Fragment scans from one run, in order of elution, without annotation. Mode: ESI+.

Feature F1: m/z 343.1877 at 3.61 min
105.033 50;
106.046 5;
110.974 5;
125.057 5;
163.076 100;
164.080 10;
183.144 6;
271.094 8;
291.195 6;
293.203 9

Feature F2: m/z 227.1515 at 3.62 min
95.087 10;
105.035 10;
119.087 9;
121.063 10;
135.116 59;
145.100 13;
149.061 18;
163.112 100;
181.123 45;
209.117 54

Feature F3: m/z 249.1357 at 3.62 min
116.064 67;
125.059 65;
129.042 95;
161.089 100;
179.006 65;
193.022 67;
194.076 75;
207.133 75;
231.146 90;
236.119 75

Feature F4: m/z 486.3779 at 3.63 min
103.075 94;
129.092 60;
147.100 96;
173.115 83;
179.136 57;
188.063 64;
235.130 55;
286.152 55;
367.244 57;
469.304 100

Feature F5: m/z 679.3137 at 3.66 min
181.046 13;
335.182 13;
337.102 43;
337.200 10;
338.116 17;
365.135 100;
366.140 23;
367.144 12;
368.211 10;
604.364 9

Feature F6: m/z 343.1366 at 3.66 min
105.034 41;
106.035 10;
107.086 5;
163.076 100;
164.079 12;
181.047 6;
211.169 8;
289.183 5;
311.219 6;
341.196 8

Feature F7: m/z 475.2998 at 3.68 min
105.075 52;
145.059 59;
199.057 50;
208.143 50;
289.181 50;
312.185 50;
345.155 100;
439.263 59;
441.275 73;
473.231 77

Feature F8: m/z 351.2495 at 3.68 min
147.085 26;
163.079 28;
167.102 36;
199.096 29;
213.062 28;
220.087 32;
251.941 29;
269.146 29;
301.145 28;
349.198 100

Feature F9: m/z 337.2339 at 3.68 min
112.072 28;
121.102 26;
147.124 26;
155.105 27;
163.035 25;
257.159 27;
301.145 31;
319.130 26;
320.203 27;
335.182 100

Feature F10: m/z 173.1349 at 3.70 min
93.072 9;
95.085 23;
109.102 37;
113.057 10;
119.083 20;
127.112 10;
137.097 31;
138.099 11;
155.105 100;
156.111 10

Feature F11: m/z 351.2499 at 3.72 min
123.081 8;
130.000 8;
138.072 8;
158.077 8;
169.128 9;
223.126 9;
247.083 8;
274.084 8;
333.209 9;
349.197 100

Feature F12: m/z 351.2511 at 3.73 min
82.889 13;
151.102 20;
153.089 13;
194.123 16;
211.131 59;
317.212 20;
331.196 14;
335.215 14;
349.164 46;
349.199 100

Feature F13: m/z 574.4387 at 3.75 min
191.121 22;
233.078 22;
261.105 18;
337.110 21;
344.044 17;
358.087 17;
359.880 18;
365.136 100;
366.138 31;
367.143 17

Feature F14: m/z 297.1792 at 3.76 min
189.070 20;
197.057 22;
209.117 27;
219.079 21;
223.074 22;
237.090 100;
257.248 25;
279.138 88;
280.139 23;
281.137 21

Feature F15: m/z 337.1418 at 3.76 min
120.081 26;
139.052 10;
142.084 9;
195.069 10;
210.124 9;
214.099 11;
272.162 17;
273.048 9;
290.189 10;
335.182 100

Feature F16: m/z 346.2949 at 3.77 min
155.107 28;
163.076 22;
164.078 20;
193.158 20;
211.169 83;
275.195 24;
293.211 75;
294.216 24;
311.220 100;
312.229 23

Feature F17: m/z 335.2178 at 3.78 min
106.039 51;
120.080 100;
150.065 76;
165.093 51;
220.143 53;
238.907 49;
271.127 49;
290.171 80;
298.209 55;
333.168 62

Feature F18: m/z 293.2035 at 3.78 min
127.075 67;
141.097 64;
176.149 64;
192.087 67;
209.088 72;
209.116 87;
211.168 100;
236.061 64;
248.134 72;
255.180 64

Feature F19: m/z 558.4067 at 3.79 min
125.096 14;
133.088 12;
136.086 11;
215.127 100;
216.133 20;
259.151 11;
523.313 47;
541.325 31;
555.261 14;
556.292 11

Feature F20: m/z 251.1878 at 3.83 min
105.071 36;
123.123 36;
129.097 35;
147.116 56;
151.112 39;
191.104 47;
213.115 38;
222.103 39;
239.123 39;
249.146 100

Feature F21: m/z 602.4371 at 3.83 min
125.095 16;
215.127 100;
303.177 12;
337.105 25;
338.112 12;
347.205 11;
365.136 9;
409.113 11;
567.343 25;
585.346 27

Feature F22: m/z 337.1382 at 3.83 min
155.102 51;
167.070 66;
168.074 69;
178.081 44;
267.029 83;
275.139 39;
279.057 55;
301.182 46;
335.151 41;
335.182 100

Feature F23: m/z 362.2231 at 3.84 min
105.034 26;
106.036 8;
127.059 7;
163.075 100;
164.078 17;
216.068 7;
223.080 7;
243.099 11;
267.119 13;
318.125 37

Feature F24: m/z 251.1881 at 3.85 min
103.087 31;
125.097 32;
141.092 33;
158.103 33;
174.029 32;
217.098 32;
223.073 31;
232.140 31;
233.149 49;
249.147 100

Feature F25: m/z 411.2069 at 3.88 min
121.065 35;
125.100 37;
163.084 37;
207.143 40;
217.085 44;
231.120 35;
355.210 40;
373.227 100;
374.228 87;
409.252 44

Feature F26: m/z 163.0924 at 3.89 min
97.998 3;
99.927 4;
104.878 3;
105.033 100;
105.072 3;
106.037 12;
138.956 3;
141.979 4;
145.069 4;
147.034 3

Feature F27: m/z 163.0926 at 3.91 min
105.033 100;
105.949 2;
106.036 13;
108.035 4;
123.046 2;
133.069 2;
137.985 2;
157.049 2

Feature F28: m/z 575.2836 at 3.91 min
259.093 10;
261.108 16;
335.182 8;
337.104 100;
338.105 27;
365.135 32;
366.136 10;
367.136 9;
478.660 9;
573.235 9

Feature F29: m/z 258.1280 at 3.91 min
105.036 35;
139.078 9;
163.075 100;
164.078 33;
212.190 13;
239.126 21;
240.127 14;
245.071 9;
247.092 9;
256.265 11

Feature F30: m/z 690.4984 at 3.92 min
107.053 32;
129.102 37;
197.115 33;
215.127 100;
337.105 33;
382.687 26;
618.324 38;
655.398 40;
673.399 95;
688.333 60

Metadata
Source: Homo sapiens
MS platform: maXis
Study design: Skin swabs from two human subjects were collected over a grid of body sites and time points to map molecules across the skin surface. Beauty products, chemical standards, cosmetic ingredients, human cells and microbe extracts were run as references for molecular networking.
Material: skin swab
Data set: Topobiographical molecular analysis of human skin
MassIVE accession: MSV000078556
